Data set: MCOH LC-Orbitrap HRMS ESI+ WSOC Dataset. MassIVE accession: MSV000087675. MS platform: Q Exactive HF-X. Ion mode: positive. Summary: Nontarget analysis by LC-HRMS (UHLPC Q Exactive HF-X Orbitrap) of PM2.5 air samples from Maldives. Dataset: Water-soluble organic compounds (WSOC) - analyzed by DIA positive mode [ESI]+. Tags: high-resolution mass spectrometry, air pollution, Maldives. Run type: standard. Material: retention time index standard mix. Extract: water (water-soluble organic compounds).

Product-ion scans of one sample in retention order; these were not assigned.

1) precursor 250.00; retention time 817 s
53.0389 (I=21)
55.0545 (I=19)
57.0701 (I=16)
59.0606 (I=86)
62.9292 (I=16)
65.0387 (I=23)
67.0543 (I=16)
68.0496 (I=46)
79.0590 (I=21)
81.0772 (I=16)
87.0500 (I=72)
91.0594 (I=42)
93.0741 (I=24)
95.0534 (I=25)
95.0898 (I=16)
98.9875 (I=33)
105.0459 (I=18)
115.0542 (I=24)
127.0154 (I=56)
154.1590 (I=37)
195.1855 (I=100)
196.1891 (I=13)

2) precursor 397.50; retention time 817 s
55.0545 (I=5)
57.0701 (I=4)
59.0606 (I=100)
67.0543 (I=3)
69.0336 (I=3)
69.0699 (I=8)
71.0856 (I=3)
79.0590 (I=7)
81.0772 (I=3)
89.0658 (I=5)
91.0594 (I=8)
96.0851 (I=7)
105.0711 (I=4)
114.0913 (I=15)
115.0542 (I=3)
119.0492 (I=5)
128.9534 (I=6)
133.0859 (I=5)
149.0234 (I=3)
266.9973 (I=3)
322.2486 (I=5)
340.2593 (I=5)

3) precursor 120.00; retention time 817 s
55.0545 (I=9)
58.0290 (I=8)
58.0654 (I=59)
59.0494 (I=51)
59.0606 (I=14)
59.0732 (I=49)
60.0446 (I=42)
62.9292 (I=11)
62.9632 (I=6)
64.9274 (I=5)
65.0387 (I=5)
67.0543 (I=8)
68.0496 (I=6)
69.0699 (I=5)
79.0590 (I=7)
81.0772 (I=4)
91.0594 (I=10)
95.0646 (I=11)
96.0487 (I=4)
98.9875 (I=100)
100.0790 (I=19)
118.0862 (I=35)

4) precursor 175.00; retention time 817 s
55.0545 (I=26)
58.0654 (I=31)
59.0606 (I=36)
62.9292 (I=100)
63.9287 (I=30)
64.9274 (I=45)
65.0387 (I=26)
65.9256 (I=20)
67.0543 (I=21)
79.0590 (I=18)
81.0772 (I=27)
83.0930 (I=27)
87.0500 (I=26)
91.0594 (I=36)
93.0741 (I=18)
95.0534 (I=19)
105.0711 (I=21)
118.0862 (I=75)
135.0440 (I=31)
138.9927 (I=94)
140.9908 (I=44)
167.1543 (I=20)

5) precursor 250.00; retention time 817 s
53.0389 (I=16)
55.0545 (I=17)
57.0701 (I=15)
59.0606 (I=67)
65.0387 (I=19)
67.0543 (I=13)
68.0495 (I=43)
79.0590 (I=19)
81.0772 (I=15)
87.0500 (I=56)
91.0594 (I=37)
93.0741 (I=22)
95.0534 (I=21)
95.0898 (I=15)
98.9875 (I=31)
105.0459 (I=16)
115.0542 (I=22)
127.0154 (I=50)
128.0620 (I=13)
154.1589 (I=34)
195.1855 (I=100)
196.1890 (I=12)

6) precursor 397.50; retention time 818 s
55.0545 (I=4)
57.0701 (I=3)
59.0606 (I=100)
62.9292 (I=3)
67.0543 (I=3)
69.0336 (I=3)
69.0699 (I=7)
71.0856 (I=3)
79.0590 (I=6)
81.0772 (I=3)
89.0657 (I=5)
91.0594 (I=6)
96.0851 (I=6)
105.0711 (I=4)
114.0913 (I=13)
115.0542 (I=3)
119.0492 (I=4)
128.9534 (I=6)
133.0859 (I=4)
149.0233 (I=3)
322.2486 (I=6)
340.2592 (I=5)

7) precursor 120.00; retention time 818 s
55.0545 (I=9)
56.0498 (I=5)
58.0290 (I=9)
58.0654 (I=67)
59.0494 (I=51)
59.0606 (I=15)
59.0732 (I=50)
60.0446 (I=41)
62.9292 (I=11)
62.9632 (I=7)
64.9274 (I=6)
65.0387 (I=5)
67.0543 (I=7)
68.0496 (I=5)
69.0336 (I=5)
69.0700 (I=6)
79.0590 (I=7)
91.0594 (I=10)
95.0647 (I=9)
98.9875 (I=100)
100.0791 (I=19)
118.0862 (I=34)

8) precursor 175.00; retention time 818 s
55.0545 (I=37)
58.0654 (I=35)
59.0606 (I=44)
62.9292 (I=100)
63.9287 (I=42)
64.9274 (I=43)
65.0387 (I=35)
65.9256 (I=26)
67.0543 (I=25)
72.0444 (I=24)
79.0590 (I=25)
81.0772 (I=38)
83.0930 (I=35)
87.0500 (I=27)
91.0594 (I=47)
93.0741 (I=25)
95.0534 (I=28)
105.0711 (I=27)
118.0862 (I=100)
135.0440 (I=42)
138.9927 (I=95)
140.9909 (I=41)

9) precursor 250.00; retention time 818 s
53.0389 (I=16)
55.0545 (I=16)
57.0701 (I=17)
59.0606 (I=64)
65.0387 (I=19)
68.0496 (I=41)
79.0590 (I=19)
81.0772 (I=16)
87.0500 (I=48)
88.0817 (I=16)
91.0594 (I=39)
93.0741 (I=23)
95.0534 (I=21)
95.0898 (I=16)
98.9875 (I=31)
105.0459 (I=15)
115.0542 (I=21)
127.0154 (I=52)
154.1590 (I=35)
195.1855 (I=100)
196.1890 (I=13)
218.2114 (I=47)

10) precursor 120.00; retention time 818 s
55.0545 (I=9)
58.0290 (I=8)
58.0653 (I=66)
59.0494 (I=53)
59.0606 (I=14)
59.0732 (I=53)
60.0446 (I=38)
62.9292 (I=9)
62.9632 (I=6)
64.9274 (I=5)
65.0387 (I=5)
67.0543 (I=6)
69.0699 (I=6)
79.0590 (I=7)
81.0772 (I=4)
91.0593 (I=9)
95.0646 (I=10)
96.0486 (I=4)
98.9875 (I=100)
100.0790 (I=18)
112.0994 (I=4)
118.0862 (I=39)

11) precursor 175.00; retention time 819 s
55.0545 (I=34)
58.0654 (I=32)
59.0606 (I=39)
62.9292 (I=89)
63.9287 (I=33)
64.9274 (I=41)
65.0387 (I=30)
65.9256 (I=22)
67.0543 (I=24)
72.0444 (I=20)
79.0590 (I=22)
81.0772 (I=27)
83.0930 (I=31)
87.0500 (I=20)
91.0594 (I=43)
93.0741 (I=22)
95.0534 (I=23)
105.0711 (I=21)
118.0862 (I=89)
135.0440 (I=35)
138.9927 (I=100)
140.9908 (I=46)

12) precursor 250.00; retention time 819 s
53.0389 (I=12)
57.0701 (I=15)
59.0606 (I=41)
65.0387 (I=14)
68.0496 (I=23)
70.0652 (I=13)
79.0590 (I=14)
87.0500 (I=30)
88.0817 (I=35)
91.0594 (I=26)
93.0741 (I=15)
95.0534 (I=16)
95.0898 (I=12)
98.9875 (I=21)
106.0874 (I=24)
115.0542 (I=15)
127.0154 (I=39)
154.1589 (I=20)
195.1855 (I=57)
200.2007 (I=21)
218.2114 (I=100)
219.2151 (I=14)
